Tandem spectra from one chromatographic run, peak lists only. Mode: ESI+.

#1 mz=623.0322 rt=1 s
major: 623.031,540.003,558.014,477.984
moderate: 455.980,475.988,393.961,415.964,541.005,413.967,331.940,351.947
minor: 457.975,353.941,559.019

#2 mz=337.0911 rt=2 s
major: 197.946,215.959,101.905,179.933,119.918
moderate: 137.934,98.929,337.089,292.967,155.948,116.943,275.969,181.932,274.955
minor: 217.955,196.967

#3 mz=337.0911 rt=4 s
major: 197.947,215.959,179.933,101.905
moderate: 137.933,119.919,292.968,337.091,98.929,116.943,155.945,257.956,182.922,216.965,275.965
minor: 198.957,152.975,274.957

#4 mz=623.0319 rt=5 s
major: 623.032,540.004,477.983,558.013
moderate: 475.990,393.960,455.982,413.968,415.964,541.005,331.940
minor: 289.925,351.949,457.979,559.015

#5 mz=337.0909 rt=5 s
major: 215.959,197.947,101.904,179.934
moderate: 119.920,292.968,137.932,98.929,155.946,194.972,199.945,257.957,274.957,116.943,176.959,198.944,337.094
minor: 196.968,217.959,216.960

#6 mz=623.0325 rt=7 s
major: 623.032,540.004,477.983,558.014
moderate: 475.986,455.980,415.965,393.961,413.967,541.007,331.941,351.947
minor: 457.978,289.925,353.943,478.983

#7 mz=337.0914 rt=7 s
major: 215.960,197.947,179.934,101.904
moderate: 119.918,98.928,155.947,274.958,116.945,337.092,292.972,137.935,257.957
minor: 217.959

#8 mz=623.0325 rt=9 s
major: 623.032,540.003,558.013,477.984
moderate: 475.987,393.961,455.980,413.968,415.962,541.007,331.939,351.946
minor: 353.943,457.976,291.922,559.019

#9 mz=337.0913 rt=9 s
major: 215.959,197.946,179.933,101.905,119.919
moderate: 292.967,137.934,337.094,98.931,216.963,155.947,257.958,152.971,274.956,116.944,199.943,217.955
minor: 275.963,198.953,200.934,173.958

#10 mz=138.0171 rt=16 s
major: 138.016,94.018,92.002,110.017
moderate: 93.010,95.998,77.983,125.006,78.991,136.001
minor: 64.983,103.968,70.011

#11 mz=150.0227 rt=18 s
major: 134.991,109.991,60.954,83.995,73.970,101.954,86.978,132.992
moderate: 84.031,104.008,100.957,106.991,109.006,128.004,120.039,102.010,107.028,104.999,107.974,85.035
minor: 84.978,62.950,111.960,92.961,81.991

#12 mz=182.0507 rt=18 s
major: 91.006,136.038,119.007,123.003,95.002
moderate: 107.005,92.010,118.023,147.007,120.012,137.041,109.021
minor: 105.000,124.007

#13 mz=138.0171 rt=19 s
major: 138.017,118.994,94.017,91.005,94.962,107.006,92.003,109.991,103.970,136.024,110.016,91.976,86.944
moderate: 93.992,98.930,85.955,116.945,95.953,119.996,76.947,111.998,79.999,93.009,95.997,117.012,81.990,105.001,77.983,78.975,123.024,106.955,136.005
minor: 99.954,95.022,125.008,80.993

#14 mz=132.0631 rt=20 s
major: 86.047
moderate: 87.049,69.016
minor: 70.012

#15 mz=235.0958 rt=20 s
major: 110.028,235.096
moderate: 162.069,98.929,132.920,150.933,116.944,217.081,207.098,82.002,146.023,134.959
minor: 83.010,166.029,92.997

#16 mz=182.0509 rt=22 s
major: 91.006,136.037,119.008,123.004,95.003,107.005
moderate: 137.040,92.010,98.929,118.022,103.010,120.011,105.001,156.993,70.013,108.037,136.992,124.005,86.012,140.980
minor: 117.014,165.024,152.895,107.028,134.881,158.991,138.982,109.020,147.006

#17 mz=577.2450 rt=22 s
major: 217.057,244.070,189.058,227.042,316.135,229.095,201.097,262.082
moderate: 187.077,171.045,270.124,445.186,361.162,199.043,288.134,215.076,72.028,133.023,218.062,244.107,446.191,226.058,344.127,141.028,245.076,145.063
minor: 289.141,417.198,298.121,574.291,83.995,298.085,230.054,317.141,155.046

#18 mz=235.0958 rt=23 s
major: 110.028,98.929,150.934,146.024,235.096,116.944,132.920,134.959
moderate: 148.937,176.958,166.950,194.971,152.972,168.947,70.011,210.947,195.921,162.070,129.063,84.031,83.011,162.937,82.001,90.900,142.917,128.008,92.996,120.039,192.971,191.946,149.927,217.083,154.039,192.935
minor: 128.946,212.987

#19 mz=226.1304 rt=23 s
major: 209.102,125.031,154.038,70.012
moderate: 84.031,181.106,153.033,155.041,210.106,136.072,126.035,112.033,226.130,110.027
minor: 141.062,129.064,162.985

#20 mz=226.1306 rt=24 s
major: 209.101,125.030,154.040,84.030,181.103
moderate: 110.028,210.104,70.012,183.120,211.116,126.034,153.031,226.132,130.048,112.034,98.014,83.996,99.046,136.072,138.092
minor: 129.063,156.055

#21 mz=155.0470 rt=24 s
major: 78.970,155.047,70.012,82.015,72.885,127.047,90.900,132.919,150.933
moderate: 63.943,100.898,99.045,108.915,84.990,70.905,83.020,98.014,94.960,79.973,110.016
minor: 85.955,142.918,98.927

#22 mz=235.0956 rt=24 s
major: 155.047,98.929,110.027,150.933,132.920,116.944,235.096,134.958,148.937,146.023
moderate: 210.946,152.973,168.948,166.950,162.070,194.971,78.971,176.959,84.032,127.046,82.002,192.933,70.011,90.900,195.920,156.047,217.083,149.924,83.011,212.984,154.036
minor: 149.034,142.917,151.934,177.910

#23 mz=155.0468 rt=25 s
major: 78.970,72.884,155.047,90.899,150.933
moderate: 70.012,132.917,63.942,108.914,82.015,127.048,100.897,60.954,99.045
minor: 70.905,94.961,79.973

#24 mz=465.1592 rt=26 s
major: 127.047,245.055,175.059,134.006,217.056,203.057
moderate: 189.058,187.078,227.042,171.044,233.073,199.045,83.994,263.068,102.009,261.070,148.026,104.008,246.059,188.045,247.105,72.028,176.060
minor: 82.015,218.058,155.049,199.079,177.058,129.027,201.096

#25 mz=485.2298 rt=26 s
major: 357.164,187.078,244.108,155.046,127.046,171.046,299.156,483.248,242.126,485.235,203.078,445.233
moderate: 147.077,129.063,317.165,260.103,201.095,226.091,209.065,84.980,283.123,126.998,147.040,96.980,185.062,145.013,400.214,255.121,70.011,86.011,256.104,188.079,428.211,242.095,467.222,186.064

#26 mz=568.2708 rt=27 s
major: 244.107,127.047,155.047,568.271,414.190,511.246,301.133,325.134
moderate: 268.109,415.194,171.044,147.040,245.107,70.010,128.049,512.252,156.052,250.095,565.223,227.078,422.194,550.258,551.254,379.148,297.137
minor: 254.139,228.073,84.031

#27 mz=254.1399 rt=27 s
major: 195.084,167.085
moderate: 125.031,196.088,254.140,98.014,98.929
minor: 194.100,150.933,116.944

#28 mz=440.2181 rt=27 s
major: 440.218,255.125
moderate: 70.011,158.059,175.087,256.127,212.113,155.045,127.047,140.045,312.152
minor: 136.036,115.046,112.043,145.062,266.095,423.188,185.073,272.155,113.029,169.029,283.121,398.192,349.161,156.047,237.113,238.100,141.028,83.995,213.097,129.063,226.096,380.185,116.028,210.095

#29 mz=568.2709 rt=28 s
major: 244.107,127.047,155.046,568.272,414.191,511.250,268.109
moderate: 70.011,171.047,147.043,301.132,422.193,245.107,227.082,415.192,250.094,254.138,512.247,187.076,240.113,551.236,325.140,128.048,222.096
minor: 156.048,199.081,379.143,566.266,392.113,416.201,286.122,320.111,269.116,550.263,110.028,228.081

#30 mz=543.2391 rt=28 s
major: 187.079,155.047,357.166,244.107,541.258,127.046,245.089,358.167
moderate: 171.044,374.193,302.119,159.042,188.079,268.111,70.010,217.092,143.045,240.108,325.139,279.130,129.062,86.009,311.152,387.179,246.095
minor: 227.074,172.048,375.202,212.079,141.028,261.132,226.126,228.080,359.147,484.232,394.201

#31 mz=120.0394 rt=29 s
major: 103.009,91.006,105.001,120.039
moderate: 118.023,104.014,76.986,93.021,95.001,102.003

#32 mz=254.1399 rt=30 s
major: 195.084,167.085
moderate: 125.030,98.013,98.929,196.088,254.140,150.933
minor: 194.101,116.944

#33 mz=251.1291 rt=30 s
major: 195.084,110.028,167.086
moderate: 125.030,178.103,148.936,210.947,251.130,150.934,132.920,166.950,98.015,120.039,194.100,98.930
minor: 86.046

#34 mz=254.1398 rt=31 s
major: 195.084,167.086,98.930,150.933
moderate: 125.031,116.944,197.100,132.920,134.958,169.102,98.014,196.087,254.140,148.936,194.970,210.946,166.949,176.958,152.971,212.984
minor: 168.087,70.011,168.945,194.100,152.072

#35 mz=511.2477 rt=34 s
major: 127.047,155.046,187.078,357.164,511.247,454.223
moderate: 268.109,325.135,244.108,156.050,128.050,171.044,70.011,358.169,455.224,250.096,228.074

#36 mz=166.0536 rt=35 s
major: 120.040,103.009
moderate: 121.043,91.006,93.022,104.012

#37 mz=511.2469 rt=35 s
major: 127.047,155.047,187.078,357.164,511.247
moderate: 454.223,325.137,244.106,268.110,171.045,70.011,156.050,250.097,128.049,455.229,228.074
minor: 358.164,129.062,143.045,297.141

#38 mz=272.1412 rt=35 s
major: 148.936,210.946,192.934,150.932,166.951,70.012,127.047,132.920,215.112,195.919,168.945,112.045
moderate: 177.908,167.945,258.137,84.031,149.930,134.881,110.029,83.996,194.930,157.078,152.894,241.107,70.904,86.048,90.899,211.946,130.014,104.919,155.048,115.045,142.920,227.913,213.925,117.875

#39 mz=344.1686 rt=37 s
major: 116.028,227.078,201.095,102.009,129.062,86.047,72.028,163.042,70.012
moderate: 181.067,83.995,185.134,104.989,84.030,110.029,246.160,127.047,244.112,209.063,156.067,215.112,283.039,86.011,158.973,173.097
minor: 228.086,117.033,147.041,303.018,149.022,210.945,156.039,202.098,173.065,130.011,155.048

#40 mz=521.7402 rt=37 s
major: 143.081,386.193,145.012,242.090,145.061
moderate: 171.081,86.046,307.142,84.979,275.121,171.045,355.651,126.998,216.109,387.195,443.217,272.102,144.084,96.981,214.093,163.036,127.047,512.239,378.189,356.153,245.053,435.220,185.065,102.010,273.107
minor: 173.098,106.007,289.136,337.087,201.094,167.049

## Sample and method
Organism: Bifidobacterium longum subsp. infantis
Acquired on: impact HD
Setting: anaerobic
Extract: 50% methanol-water
Time: 48 h
Medium: diluted BHI
Treatment: coffee extract
Strain: ATCC 15697
Study: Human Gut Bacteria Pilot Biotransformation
